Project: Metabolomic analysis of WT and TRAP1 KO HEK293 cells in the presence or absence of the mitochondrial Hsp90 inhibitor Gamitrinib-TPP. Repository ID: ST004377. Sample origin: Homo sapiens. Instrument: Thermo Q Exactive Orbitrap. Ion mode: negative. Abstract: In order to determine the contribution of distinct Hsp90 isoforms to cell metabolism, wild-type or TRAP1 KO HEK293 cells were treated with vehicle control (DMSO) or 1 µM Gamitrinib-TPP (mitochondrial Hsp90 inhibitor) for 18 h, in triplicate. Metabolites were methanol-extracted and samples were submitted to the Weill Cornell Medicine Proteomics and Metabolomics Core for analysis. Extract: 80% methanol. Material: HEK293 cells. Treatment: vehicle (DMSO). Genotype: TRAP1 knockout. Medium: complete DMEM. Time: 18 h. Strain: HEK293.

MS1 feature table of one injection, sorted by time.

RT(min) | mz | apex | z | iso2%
10.62 | 170.046 | 6.1e4 | - | -
10.64 | 197.973 | 3.1e5 | - | -
10.64 | 89.970 | 2.8e5 | - | -
10.64 | 146.866 | 1.8e5 | - | -
10.64 | 125.946 | 1.4e5 | - | -
10.64 | 259.921 | 1.3e5 | - | -
10.64 | 301.983 | 1.3e5 | - | -
10.64 | 329.483 | 1.2e5 | - | -
10.64 | 161.981 | 1.1e5 | - | -
10.64 | 249.109 | 9.2e4 | - | -
10.64 | 198.018 | 7.7e4 | - | -
10.64 | 108.920 | 7.6e4 | - | -
10.64 | 331.480 | 7.2e4 | - | -
10.64 | 158.082 | 7.1e4 | - | -
10.64 | 462.989 | 5.7e4 | - | -
10.64 | 142.026 | 5.1e4 | - | -
10.66 | 356.915 | 2.1e5 | - | -
10.66 | 144.971 | 1.7e5 | - | -
10.66 | 280.088 | 1.7e5 | - | -
10.66 | 248.979 | 1.4e5 | - | -
10.66 | 145.046 | 1.3e5 | - | -
10.66 | 218.067 | 1.2e5 | - | -
10.66 | 462.055 | 1.1e5 | - | -
10.66 | 379.909 | 1.0e5 | - | -
10.66 | 328.484 | 8.0e4 | - | -
10.66 | 70.028 | 6.3e4 | - | -
10.66 | 464.985 | 2.8e4 | - | -
10.68 | 206.103 | 1.8e5 | - | -
10.68 | 220.938 | 1.6e5 | - | -
10.68 | 135.945 | 1.6e5 | - | -
10.68 | 317.084 | 1.5e5 | - | -
10.68 | 475.959 | 1.4e5 | - | -
10.68 | 272.008 | 1.4e5 | - | -
10.68 | 383.081 | 1.2e5 | - | -
10.68 | 355.984 | 1.1e5 | - | -
10.68 | 106.923 | 9.3e4 | - | -
10.68 | 250.976 | 9.3e4 | - | -
10.68 | 302.928 | 9.2e4 | - | -
10.68 | 218.103 | 7.8e4 | - | -
10.68 | 263.097 | 7.8e4 | - | -
